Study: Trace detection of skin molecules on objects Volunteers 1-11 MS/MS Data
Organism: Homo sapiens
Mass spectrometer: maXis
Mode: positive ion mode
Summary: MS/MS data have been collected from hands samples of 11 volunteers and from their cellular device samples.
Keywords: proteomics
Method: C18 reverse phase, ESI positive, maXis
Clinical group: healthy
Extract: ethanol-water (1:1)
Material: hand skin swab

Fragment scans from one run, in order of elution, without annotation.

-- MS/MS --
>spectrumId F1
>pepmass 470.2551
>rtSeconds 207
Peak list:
86.1052 | 21,
110.0714 | 20,
133.1057 | 25,
166.0873 | 24,
193.1332 | 22,
199.0914 | 32,
210.1152 | 22,
420.7100 | 22,
441.8893 | 23,
446.8826 | 21,
458.8954 | 22,
464.9159 | 42,
468.2422 | 22,
470.2535 | 100

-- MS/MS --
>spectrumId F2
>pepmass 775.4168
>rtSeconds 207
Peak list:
132.9864 | 17,
181.0480 | 26,
213.1049 | 22,
233.1199 | 22,
235.1009 | 24,
302.1350 | 18,
369.1884 | 17,
582.0055 | 19,
707.1441 | 18,
732.3115 | 22,
733.3359 | 21,
733.3708 | 21,
773.4440 | 18,
775.4080 | 100

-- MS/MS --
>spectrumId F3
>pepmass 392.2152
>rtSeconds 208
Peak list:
133.0845 | 57,
145.0673 | 48,
147.0477 | 70,
149.0482 | 46,
159.1135 | 53,
177.1093 | 73,
183.1011 | 39,
189.0955 | 51,
191.0758 | 100,
194.0923 | 44,
195.0811 | 54,
238.1195 | 72,
239.1094 | 43,
282.1450 | 60

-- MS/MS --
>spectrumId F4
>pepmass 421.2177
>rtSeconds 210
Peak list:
111.0732 | 14,
124.0815 | 15,
133.0827 | 39,
147.0471 | 33,
149.0788 | 15,
155.0981 | 18,
166.0860 | 13,
177.1103 | 36,
181.0963 | 14,
188.1021 | 24,
194.0741 | 14,
199.1262 | 15,
221.1377 | 15,
421.2133 | 100

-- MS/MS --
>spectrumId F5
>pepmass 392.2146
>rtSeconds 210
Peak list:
77.0057 | 71,
113.0586 | 81,
133.0919 | 84,
140.9626 | 86,
149.0229 | 64,
166.0951 | 76,
191.0658 | 79,
201.1050 | 86,
204.0944 | 64,
207.8851 | 74,
219.2045 | 97,
221.1138 | 100,
324.1781 | 71,
350.9019 | 88

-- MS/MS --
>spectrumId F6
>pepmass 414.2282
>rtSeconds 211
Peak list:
89.0613 | 25,
145.0667 | 56,
147.0462 | 100,
177.1172 | 25,
191.0718 | 33,
216.1095 | 46,
217.0988 | 25,
226.0983 | 26,
235.0997 | 26,
239.1106 | 49,
277.1409 | 32,
299.1317 | 26,
321.1718 | 25,
359.2141 | 25

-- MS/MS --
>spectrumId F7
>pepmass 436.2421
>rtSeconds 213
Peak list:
87.0450 | 53,
102.0647 | 34,
133.0859 | 48,
147.0452 | 45,
148.0502 | 70,
177.1109 | 48,
182.0799 | 48,
189.0924 | 41,
191.0759 | 49,
194.0947 | 100,
205.1215 | 34,
238.1213 | 66,
239.1163 | 60,
260.1322 | 61

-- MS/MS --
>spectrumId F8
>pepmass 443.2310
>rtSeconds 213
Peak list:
89.0625 | 27,
118.0484 | 16,
133.0844 | 20,
166.0925 | 23,
183.1061 | 18,
188.1056 | 20,
248.1166 | 21,
267.0953 | 16,
271.8882 | 22,
304.1609 | 20,
307.1826 | 21,
399.9118 | 17,
429.2010 | 17,
443.2266 | 100

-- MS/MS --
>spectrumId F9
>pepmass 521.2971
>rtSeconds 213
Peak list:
233.0714 | 15,
331.2167 | 16,
473.9141 | 14,
479.2475 | 23,
480.2759 | 13,
483.2384 | 18,
486.7380 | 16,
487.2547 | 23,
498.4865 | 13,
499.2482 | 23,
499.9239 | 14,
507.5212 | 34,
511.7327 | 16,
521.2912 | 100

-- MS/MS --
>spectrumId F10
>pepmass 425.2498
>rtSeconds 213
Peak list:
87.0450 | 40,
89.0579 | 45,
102.0680 | 51,
134.0643 | 54,
147.0477 | 100,
161.0966 | 41,
165.0586 | 37,
183.1048 | 49,
205.1129 | 70,
269.9209 | 40,
313.1723 | 42,
321.1700 | 38,
339.2204 | 37,
423.2354 | 37

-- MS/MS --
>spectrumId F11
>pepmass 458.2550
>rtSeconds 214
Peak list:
133.0871 | 63,
147.0454 | 96,
155.0938 | 43,
182.0718 | 51,
191.0711 | 100,
195.0841 | 56,
221.1386 | 79,
233.1169 | 54,
235.0950 | 59,
238.1170 | 65,
260.1378 | 86,
291.8156 | 44,
305.1607 | 48,
331.1678 | 55

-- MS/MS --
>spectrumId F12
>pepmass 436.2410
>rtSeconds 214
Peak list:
103.0204 | 41,
147.0475 | 93,
189.0962 | 69,
195.0785 | 46,
216.1044 | 100,
217.0972 | 41,
228.1304 | 46,
233.1230 | 45,
238.1258 | 71,
239.1110 | 44,
243.1580 | 47,
248.1117 | 49,
284.1408 | 47,
341.8887 | 48

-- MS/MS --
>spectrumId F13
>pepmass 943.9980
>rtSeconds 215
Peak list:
103.0186 | 15,
189.0861 | 15,
408.2434 | 17,
627.0301 | 17,
703.7371 | 17,
733.2109 | 15,
810.3698 | 17,
815.6494 | 19,
835.4325 | 14,
850.1616 | 17,
885.2587 | 19,
896.5198 | 13,
941.0312 | 14,
943.9886 | 100

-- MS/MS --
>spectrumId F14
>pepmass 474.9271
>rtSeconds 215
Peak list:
86.0945 | 70,
87.1044 | 21,
199.0904 | 74,
313.1581 | 19,
317.1761 | 20,
317.6652 | 19,
356.1221 | 28,
426.8925 | 21,
431.8998 | 20,
442.7258 | 20,
445.3830 | 19,
470.3405 | 19,
471.9013 | 22,
474.9238 | 100

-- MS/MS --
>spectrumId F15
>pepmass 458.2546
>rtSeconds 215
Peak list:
80.0511 | 27,
147.0460 | 100,
172.0793 | 32,
177.1138 | 48,
181.0936 | 27,
183.1046 | 32,
191.0714 | 36,
194.1018 | 34,
195.0840 | 34,
210.1134 | 54,
261.1158 | 30,
282.1428 | 34,
305.1511 | 27,
328.6697 | 29

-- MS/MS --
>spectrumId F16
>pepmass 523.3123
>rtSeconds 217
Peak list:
133.0851 | 9,
145.0582 | 8,
164.1043 | 10,
277.1408 | 11,
304.1019 | 9,
310.1842 | 11,
388.1041 | 9,
407.2353 | 11,
492.9092 | 11,
503.5855 | 10,
508.9227 | 8,
509.2634 | 15,
510.0244 | 8,
523.3096 | 100

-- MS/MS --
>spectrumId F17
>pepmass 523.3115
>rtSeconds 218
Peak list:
240.1442 | 10,
283.1159 | 13,
283.1694 | 11,
293.1455 | 12,
321.1843 | 10,
352.4236 | 10,
371.6882 | 14,
392.0637 | 14,
487.2603 | 13,
503.2703 | 15,
508.5918 | 13,
508.9157 | 12,
509.2432 | 12,
523.3079 | 100

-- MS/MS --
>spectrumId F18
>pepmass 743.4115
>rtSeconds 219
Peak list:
133.0851 | 19,
177.1148 | 17,
256.0691 | 21,
270.8726 | 18,
297.1638 | 21,
344.0508 | 24,
436.2425 | 17,
483.1203 | 20,
483.3783 | 19,
571.3076 | 21,
701.8917 | 19,
740.4149 | 21,
740.8992 | 18,
743.4062 | 100

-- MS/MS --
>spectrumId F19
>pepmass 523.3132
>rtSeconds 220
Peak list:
117.0629 | 9,
147.0453 | 11,
211.0515 | 10,
217.1071 | 11,
233.1169 | 11,
282.1396 | 10,
402.9682 | 10,
409.0475 | 10,
437.2426 | 10,
440.0727 | 10,
503.2574 | 23,
503.6083 | 16,
508.5029 | 10,
523.3090 | 100

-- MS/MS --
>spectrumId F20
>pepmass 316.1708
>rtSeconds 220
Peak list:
89.0606 | 58,
107.0872 | 47,
116.0708 | 37,
133.0819 | 60,
149.0569 | 58,
154.0961 | 56,
177.1145 | 48,
259.0439 | 34,
259.1752 | 28,
262.0842 | 55,
273.8891 | 37,
280.1620 | 42,
288.8639 | 41,
316.1685 | 100

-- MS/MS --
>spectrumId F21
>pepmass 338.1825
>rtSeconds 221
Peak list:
99.0466 | 29,
126.1345 | 22,
142.9532 | 24,
176.0574 | 21,
178.7860 | 23,
192.0101 | 20,
249.0777 | 20,
254.0396 | 15,
267.2450 | 14,
291.0485 | 23,
315.1748 | 17,
317.1162 | 24,
324.8878 | 21,
338.1832 | 100

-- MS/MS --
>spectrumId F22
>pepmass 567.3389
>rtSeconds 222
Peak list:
89.0625 | 9,
222.1474 | 10,
287.1697 | 8,
371.2285 | 8,
401.1301 | 10,
409.3134 | 10,
434.3508 | 9,
519.0884 | 9,
522.2516 | 10,
530.5336 | 12,
552.6025 | 16,
553.2928 | 9,
565.2584 | 9,
567.3328 | 100

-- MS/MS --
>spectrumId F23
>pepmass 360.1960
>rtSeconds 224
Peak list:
202.9313 | 13,
243.1898 | 12,
243.8727 | 10,
250.0831 | 10,
251.1253 | 12,
266.9557 | 10,
285.0402 | 13,
286.1662 | 10,
313.2042 | 9,
320.8887 | 11,
337.1578 | 10,
340.8564 | 10,
358.1295 | 12,
360.1949 | 100

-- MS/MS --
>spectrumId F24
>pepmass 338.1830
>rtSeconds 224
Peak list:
80.0512 | 100,
89.0644 | 70,
133.0347 | 89,
143.1364 | 94,
173.1272 | 81,
226.9665 | 69,
276.0131 | 83,
285.1645 | 56,
311.7768 | 19,
316.7339 | 55,
317.0419 | 9,
317.1234 | 61,
321.1204 | 63,
326.8805 | 17

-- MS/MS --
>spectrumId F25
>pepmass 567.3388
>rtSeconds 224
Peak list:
89.0606 | 17,
134.0903 | 22,
144.0754 | 19,
180.0514 | 18,
254.1442 | 17,
274.1362 | 22,
277.1046 | 21,
308.8583 | 18,
360.1422 | 19,
512.0750 | 20,
533.2856 | 19,
547.9631 | 27,
564.7335 | 21,
567.3348 | 100

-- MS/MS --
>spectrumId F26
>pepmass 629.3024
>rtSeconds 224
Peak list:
89.0606 | 13,
117.0974 | 14,
133.0852 | 14,
165.0562 | 12,
178.1165 | 14,
199.1245 | 12,
328.1654 | 17,
335.1158 | 13,
371.2131 | 15,
573.8827 | 15,
626.3522 | 34,
626.8486 | 31,
627.3564 | 17,
629.2959 | 100

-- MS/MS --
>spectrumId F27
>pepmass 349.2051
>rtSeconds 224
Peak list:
85.0636 | 40,
89.0603 | 44,
107.9638 | 47,
133.0852 | 100,
134.0897 | 37,
164.1019 | 56,
167.1015 | 37,
177.1109 | 46,
185.1415 | 50,
208.1177 | 58,
210.1050 | 44,
221.1376 | 42,
280.1356 | 39,
332.2167 | 42

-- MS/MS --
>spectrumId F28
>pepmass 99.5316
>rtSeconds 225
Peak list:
79.0158 | 78,
79.0330 | 43,
82.0134 | 27,
88.0213 | 100,
96.0081 | 46,
97.0281 | 74

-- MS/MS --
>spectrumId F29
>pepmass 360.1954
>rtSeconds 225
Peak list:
89.1188 | 10,
111.0670 | 17,
166.0926 | 16,
175.0981 | 13,
232.0918 | 18,
233.1018 | 11,
244.8582 | 9,
267.1247 | 8,
318.9002 | 2,
321.8977 | 12,
329.8790 | 14,
336.1943 | 9,
356.3776 | 4,
360.1929 | 100

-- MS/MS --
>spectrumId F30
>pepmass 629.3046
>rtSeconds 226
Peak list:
219.0956 | 14,
315.0794 | 18,
364.0667 | 16,
538.2804 | 15,
539.0836 | 15,
577.7913 | 20,
583.3406 | 15,
586.1204 | 14,
589.2881 | 20,
591.0034 | 14,
608.4102 | 18,
626.8878 | 24,
627.3470 | 14,
629.3015 | 100
